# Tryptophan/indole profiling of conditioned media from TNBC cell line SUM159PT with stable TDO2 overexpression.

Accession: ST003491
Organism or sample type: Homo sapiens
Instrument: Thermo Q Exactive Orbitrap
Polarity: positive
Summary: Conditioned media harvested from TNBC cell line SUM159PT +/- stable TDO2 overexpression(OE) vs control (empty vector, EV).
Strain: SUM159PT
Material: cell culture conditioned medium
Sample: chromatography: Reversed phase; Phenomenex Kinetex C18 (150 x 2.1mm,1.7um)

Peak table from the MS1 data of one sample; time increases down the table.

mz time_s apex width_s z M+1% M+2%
456.220 225 2.9e5 4 1 34 -
96.961 225 2.4e5 2 - - -
322.883 225 2.2e5 4 - - -
130.035 225 2.2e5 4 - - -
408.257 225 2.0e5 4 - - -
70.991 225 2.0e5 5 - - -
178.006 225 1.9e5 2 - - -
432.220 225 1.5e5 2 2 47 -
290.886 225 1.3e5 2 - - -
205.007 225 1.2e5 3 - - -
168.994 225 1.2e5 3 - - -
172.976 225 9.9e4 2 - - -
95.545 225 9.7e4 2 - - -
199.020 225 9.3e4 1 - - -
82.014 225 7.7e4 2 - - -
305.899 225 7.5e4 2 - - -
215.008 226 2.4e5 4 - - -
95.502 226 2.2e5 4 - - -
431.719 226 1.7e5 4 1 42 -
175.980 226 1.7e5 4 - - -
152.047 226 1.6e5 3 - - -
223.014 226 1.2e5 5 - - -
164.987 226 8.4e4 2 - - -
857.513 226 7.9e4 3 - - -
326.919 226 5.5e5 4 - - -
213.011 226 5.5e5 4 - - -
182.976 226 3.2e5 3 - - -
271.916 226 2.6e5 3 - - -
415.762 226 2.2e5 4 - - -
285.893 226 1.6e5 5 - - -
832.511 226 1.4e5 8 - - -
96.972 226 1.2e5 4 - - -
246.861 226 1.2e5 4 - - -
319.888 226 1.1e5 3 - - -
202.010 226 1.0e5 6 - - -
92.005 226 1.0e5 2 - - -
152.036 226 9.4e4 5 - - -
111.023 227 5.3e5 6 - - -
199.015 227 5.1e5 9 - - -
120.025 227 5.1e5 2 - - -
125.529 227 3.8e5 11 - - -
455.719 227 3.2e5 4 - - -
131.021 227 2.4e5 4 - - -
210.016 227 1.5e5 5 - - -
183.982 227 1.5e5 4 - - -
147.993 227 1.3e5 4 - - -
166.064 227 1.2e5 5 - - -
131.521 227 1.1e5 5 - - -
123.046 227 1.1e5 3 - - -
92.006 227 1.0e5 3 - - -
193.006 227 9.0e4 4 - - -
180.044 227 5.7e5 10 - - -
161.995 227 5.4e5 4 - - -
200.012 227 5.2e5 9 - - -
195.020 227 4.1e5 4 - - -
237.019 227 3.9e5 8 - - -
320.884 227 3.9e5 4 - - -
222.016 227 3.8e5 5 - - -
133.993 227 3.6e5 5 - - -
415.261 227 3.3e5 4 - - -
407.755 227 3.3e5 4 - - -
139.963 227 2.5e5 5 - - -
313.928 227 2.4e5 4 - - -
178.026 227 1.9e5 4 - - -
217.007 227 1.8e5 4 - - -
124.041 227 1.7e5 11 - - -
247.943 227 1.6e5 3 - - -
341.923 227 1.5e5 6 - - -
326.880 227 1.4e5 3 - - -
164.991 227 1.3e5 5 - - -
166.980 227 1.3e5 7 - - -
221.993 227 1.2e5 9 - - -
159.989 227 1.2e5 8 - - -
159.986 227 1.1e5 10 - - -
155.974 227 1.1e5 3 - - -
207.501 227 1.0e5 7 - - -
112.966 227 4.8e5 12 - - -
175.491 227 4.7e5 4 - - -
183.985 227 4.6e5 3 - - -
129.536 227 4.5e5 4 - - -
117.959 227 4.4e5 23 - - -
122.964 227 4.3e5 5 - - -
168.998 227 4.1e5 8 - - -
135.992 227 3.6e5 6 - - -
94.502 227 3.6e5 5 - - -
103.507 227 3.5e5 3 - - -
91.008 227 3.4e5 4 - - -
113.518 227 2.6e5 6 - - -
444.221 227 2.5e5 4 - - -
99.010 227 2.5e5 5 - - -
114.518 227 2.4e5 4 - - -
191.014 227 2.3e5 4 - - -
242.022 227 2.3e5 4 - - -
201.991 227 2.2e5 4 - - -
189.489 227 2.0e5 4 - - -
103.032 227 2.0e5 4 - - -
67.996 227 1.9e5 3 - - -
164.981 227 1.9e5 4 - - -
115.516 227 1.8e5 4 - - -
82.022 227 1.8e5 4 - - -
126.955 227 1.8e5 4 - - -
456.722 227 1.7e5 2 - - -
299.912 227 1.6e5 3 - - -
856.511 227 1.5e5 3 - - -
212.985 227 1.5e5 10 - - -
107.517 227 1.4e5 3 - - -
234.459 227 1.3e5 3 - - -
288.890 227 1.3e5 4 - - -
229.011 227 1.3e5 4 - - -
166.486 227 1.2e5 3 - - -
140.961 227 1.2e5 8 - - -
206.014 227 1.2e5 6 - - -
173.956 227 1.1e5 6 - - -
108.523 227 1.1e5 9 - - -
211.004 227 9.6e4 4 - - -
119.014 228 5.2e5 8 - - -
90.007 228 5.0e5 7 - - -
160.983 228 4.8e5 7 - - -
96.961 228 4.7e5 3 - - -
194.975 228 3.9e5 5 - - -
100.510 228 3.9e5 8 - - -
72.937 228 3.8e5 3 - - -
170.961 228 3.7e5 5 - - -
100.011 228 3.6e5 10 - - -
211.987 228 3.3e5 6 - - -
193.504 228 3.3e5 4 - - -
131.929 228 3.0e5 6 - - -
137.037 228 2.9e5 7 - - -
142.983 228 2.7e5 2 - - -
127.967 228 2.2e5 5 - - -
166.004 228 2.0e5 7 - - -
196.993 228 2.0e5 4 - - -
234.956 228 1.9e5 15 - - -
219.975 228 1.7e5 10 - - -
316.891 228 1.2e5 2 - - -
127.972 228 1.1e5 7 - - -
225.454 228 8.9e4 3 - - -
114.960 228 8.7e4 3 - - -
124.956 228 5.4e5 9 - - -
93.504 228 5.1e5 7 - - -
157.006 228 4.8e5 5 - - -
192.022 228 3.6e5 9 - - -
114.964 228 3.6e5 8 - - -
119.523 228 3.5e5 4 - - -
131.024 228 3.3e5 2 - - -
69.993 228 3.1e5 7 - - -
129.959 228 2.6e5 5 - - -
150.988 228 2.4e5 4 - - -
104.507 228 2.3e5 4 - - -
125.964 228 2.3e5 7 - - -
89.002 228 2.1e5 3 - - -
159.969 228 2.0e5 5 - - -
169.006 228 2.0e5 3 - - -
117.024 228 1.9e5 3 - - -
96.515 228 1.9e5 3 - - -
354.931 228 1.4e5 6 - - -
95.973 228 1.3e5 5 - - -
225.986 228 1.1e5 2 - - -
115.527 228 7.8e4 3 - - -
162.984 228 3.6e5 3 - - -
244.997 228 1.7e5 4 - - -
89.002 228 1.5e5 4 - - -
95.060 228 1.4e5 10 - - -
197.000 228 9.2e4 6 - - -
241.001 229 5.4e5 3 - - -
97.076 229 5.4e5 15 - - -
101.071 229 4.4e5 12 - - -
161.494 229 3.0e5 4 - - -
112.516 229 2.5e5 5 - - -
224.988 229 2.4e5 8 - - -
184.003 229 2.2e5 3 - - -
225.029 229 1.4e5 4 - - -
216.981 229 1.3e5 9 - - -
85.084 229 1.3e5 6 - - -
117.529 229 1.2e5 5 - - -
166.954 229 8.8e4 9 - - -
113.515 229 7.8e4 3 - - -
243.002 229 3.8e5 4 - - -
90.005 229 3.2e5 5 - - -
203.971 229 3.1e5 4 - - -
308.857 229 1.3e5 6 - - -
181.996 229 7.4e4 3 - - -
81.045 230 2.7e5 13 - - -
202.509 230 1.2e5 9 - - -
82.065 230 7.5e4 14 - - -
174.957 230 4.5e5 13 - - -
123.049 230 3.8e5 4 - - -
180.950 230 1.9e5 5 - - -
113.959 230 1.4e5 5 - - -
138.495 230 1.4e5 3 - - -
132.003 230 1.2e5 29 - - -
179.990 230 1.2e5 7 - - -
178.949 230 1.2e5 6 - - -
182.947 230 1.2e5 10 - - -
158.992 230 1.0e5 6 - - -
149.953 230 1.0e5 12 - - -
120.015 230 9.6e4 1 - - -
166.983 230 8.8e4 5 - - -
261.465 230 8.0e4 5 - - -
119.957 230 5.5e4 15 - - -
